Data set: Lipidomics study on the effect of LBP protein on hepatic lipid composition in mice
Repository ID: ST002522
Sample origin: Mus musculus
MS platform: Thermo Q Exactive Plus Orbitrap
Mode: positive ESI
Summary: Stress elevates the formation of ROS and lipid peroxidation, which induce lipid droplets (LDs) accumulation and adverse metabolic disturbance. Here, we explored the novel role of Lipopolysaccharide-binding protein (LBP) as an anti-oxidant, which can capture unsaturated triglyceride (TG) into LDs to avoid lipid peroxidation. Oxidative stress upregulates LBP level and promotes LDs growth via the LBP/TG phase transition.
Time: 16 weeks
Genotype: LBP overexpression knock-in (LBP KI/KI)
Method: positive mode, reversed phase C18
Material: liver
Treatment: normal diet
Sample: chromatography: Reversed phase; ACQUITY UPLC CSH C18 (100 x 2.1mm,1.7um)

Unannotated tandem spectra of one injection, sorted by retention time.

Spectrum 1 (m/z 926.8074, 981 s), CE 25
strong (>30%): 578.5168 579.5203 81.0708 577.5164 95.0862 83.0865 109.1019 96.0895 858.7535 627.5209 604.5310 97.1016 494.4043 265.2527 133.1019 123.1176 93.0704
medium (5-30%): 603.5207 79.0552 85.1021 468.3805 82.0826

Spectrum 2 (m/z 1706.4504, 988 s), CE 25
strong (>30%): 877.7283 851.7131
medium (5-30%): 878.7310 852.7165 597.4880 595.4728
weak (<5%): 575.5056 623.5050 97.5225 903.7453 573.4902 571.4721 94.6320 621.4887

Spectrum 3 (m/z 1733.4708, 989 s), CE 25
strong (>30%): 877.7280
medium (5-30%): 878.7316 903.7440 851.7130 597.4879
weak (<5%): 621.4882 904.7473 575.5055 623.5040 97.5226 852.7163 599.5077 595.4720

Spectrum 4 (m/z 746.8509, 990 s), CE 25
strong (>30%): 746.8500
weak (<5%): 82.9810 82.9872

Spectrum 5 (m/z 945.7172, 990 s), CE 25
strong (>30%): 877.7283
medium (5-30%): 88.1130 597.4890 89.1162 575.5048
weak (<5%): 621.4888 599.5057

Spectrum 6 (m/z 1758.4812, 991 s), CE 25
strong (>30%): 903.7441 877.7286
medium (5-30%): 904.7480 878.7311 621.4880 623.5041 597.4888
weak (<5%): 599.5065 601.5215 100.4129 575.5059 97.5224

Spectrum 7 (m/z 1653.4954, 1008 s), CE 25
strong (>30%): 575.5052 577.5211 601.5212 551.5054 523.4745 549.4901
medium (5-30%): 576.5085 578.5239 602.5234 552.5107 95.0862 550.4947 81.0708 524.4794 603.5365 239.2374
weak (<5%): 263.2382 109.1021 123.1173 265.2532 83.0863 313.2758 97.1022 245.2277 85.1020 137.1337 111.1176

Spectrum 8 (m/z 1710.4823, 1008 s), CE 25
strong (>30%): 879.7430 853.7277
medium (5-30%): 880.7464 854.7319 597.4876 575.5050 623.5034
weak (<5%): 599.5034 97.7457 905.7601 577.5204 601.5214 94.8553

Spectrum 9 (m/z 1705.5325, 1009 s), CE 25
strong (>30%): 575.5052 601.5212 577.5204
medium (5-30%): 551.5043 95.0865 81.0707
weak (<5%): 263.2379 313.2737 239.2377 123.1179 109.1020 575.6097 603.5317 549.4877 265.2524 83.0863 575.3984 245.2267 121.1019 601.6302 97.1019

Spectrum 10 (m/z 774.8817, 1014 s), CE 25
strong (>30%): 774.8818
weak (<5%): 86.0954 86.1021

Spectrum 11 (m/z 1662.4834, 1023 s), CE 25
strong (>30%): 855.7432 829.7280
medium (5-30%): 856.7468 830.7316 573.4872 599.5034 551.5054 577.5214
weak (<5%): 95.0792

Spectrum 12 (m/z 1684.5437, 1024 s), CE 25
strong (>30%): 577.5208 551.5051
medium (5-30%): 603.5369 578.5242 552.5084 239.2378
weak (<5%): 95.0863 265.2532 579.5366 604.5402 109.1020 81.0708 83.0864 97.1021 123.1175

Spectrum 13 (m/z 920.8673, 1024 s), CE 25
strong (>30%): 88.1130

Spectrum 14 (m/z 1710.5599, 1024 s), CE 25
strong (>30%): 577.5208 603.5366 551.5052
medium (5-30%): 578.5245 604.5403 265.2534 95.0864 552.5090 575.5054
weak (<5%): 605.5526 81.0708 239.2378 109.1020 579.5378 83.0864 629.5533 97.1021 135.1175

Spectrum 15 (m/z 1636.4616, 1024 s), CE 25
strong (>30%): 829.7278
medium (5-30%): 551.5053 552.5087 573.4871 553.5120
weak (<5%): 554.5154 92.1886

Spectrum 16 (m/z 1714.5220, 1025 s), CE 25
strong (>30%): 881.7601 907.7759 855.7447
medium (5-30%): 577.5209 829.7289 551.5049 578.5244 579.5289 599.5034 603.5374 625.5191 604.5402 605.5455 552.5076 580.5304
weak (<5%): 573.4876 553.5097 606.5490 95.0867 97.9703 100.8610 265.2538 81.0708 95.0797

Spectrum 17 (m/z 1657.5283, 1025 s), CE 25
strong (>30%): 551.5056 577.5212
medium (5-30%): 552.5090 578.5248 239.2379 95.0865 579.5375
weak (<5%): 109.1021 81.0708 83.0865 549.4907 85.1021 123.1176 97.1020 523.4745 265.2535

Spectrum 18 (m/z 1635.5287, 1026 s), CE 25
strong (>30%): 552.5087 551.5055 553.5118
medium (5-30%): 554.5150 239.2379 95.0864
weak (<5%): 240.2413 109.1021 83.0865 580.5399 81.0708 524.4785 85.1021 523.4733 97.1021 123.1176 579.5382

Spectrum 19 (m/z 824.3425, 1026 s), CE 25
strong (>30%): 551.5027 110.9226
medium (5-30%): 225.2440 144.8792 298.0310

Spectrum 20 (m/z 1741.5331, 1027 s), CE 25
strong (>30%): 881.7596 907.7755
medium (5-30%): 933.7925 882.7633 855.7438 625.5197 908.7793
weak (<5%): 597.4886 603.5387 97.9703 829.7277 599.5040 934.7897 601.5206 577.5206 856.7480 575.5067

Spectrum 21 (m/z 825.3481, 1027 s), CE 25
strong (>30%): 551.5053
medium (5-30%): 239.2379
weak (<5%): 95.0864 579.5366 109.1020 523.4743 83.0865 81.0708 85.1021 123.1177

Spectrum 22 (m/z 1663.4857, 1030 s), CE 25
strong (>30%): 855.7440 829.7285
medium (5-30%): 856.7476 573.4868 830.7322 599.5041 551.5060 577.5225
weak (<5%): 95.0797

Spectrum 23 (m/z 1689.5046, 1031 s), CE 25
strong (>30%): 881.7596 855.7441 829.7283
medium (5-30%): 882.7631 856.7460 830.7293 551.5060 599.5032
weak (<5%): 573.4855 625.5226 577.5172 97.9701 579.5379 601.5208 597.4896 603.5386

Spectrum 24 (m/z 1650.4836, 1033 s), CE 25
strong (>30%): 843.7440 829.7286
medium (5-30%): 844.7471 830.7323 573.4874 551.5057 587.5034 565.5218
weak (<5%): 92.1894 93.7466 574.4916

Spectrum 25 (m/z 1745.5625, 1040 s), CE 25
strong (>30%): 883.7753
medium (5-30%): 884.7780 909.7910 627.5355
weak (<5%): 857.7587 579.5356 599.5040 605.5538 601.5194 98.1943 910.7979 577.5222

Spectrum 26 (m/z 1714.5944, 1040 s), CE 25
strong (>30%): 579.5366 605.5525 577.5212 551.5053
medium (5-30%): 580.5402 606.5560 95.0864
weak (<5%): 578.5246 239.2379 109.1020 81.0708 552.5087 83.0865 97.1020 265.2534 85.1021 123.1176 267.2690

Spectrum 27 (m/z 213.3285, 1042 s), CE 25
strong (>30%): 159.1077 76.3423

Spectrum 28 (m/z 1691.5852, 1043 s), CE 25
strong (>30%): 580.5398 579.5367 581.5427 552.5085 551.5053
medium (5-30%): 553.5117 582.5461 95.0864 239.2377 554.5151
weak (<5%): 109.1020 81.0708 85.1021 97.1020 83.0864 123.1175 240.2411 267.2694

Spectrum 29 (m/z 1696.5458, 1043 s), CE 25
strong (>30%): 859.7659 858.7630 860.7692 857.7598
medium (5-30%): 602.5225 580.5400 601.5187 603.5266 574.4906
weak (<5%): 579.5374 581.5435 552.5087 95.5267 95.4153 573.4869 861.7728 575.4946 551.5055

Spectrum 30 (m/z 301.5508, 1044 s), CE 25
strong (>30%): 110.9219 147.0827 135.1169 108.8769 135.0511 147.1820
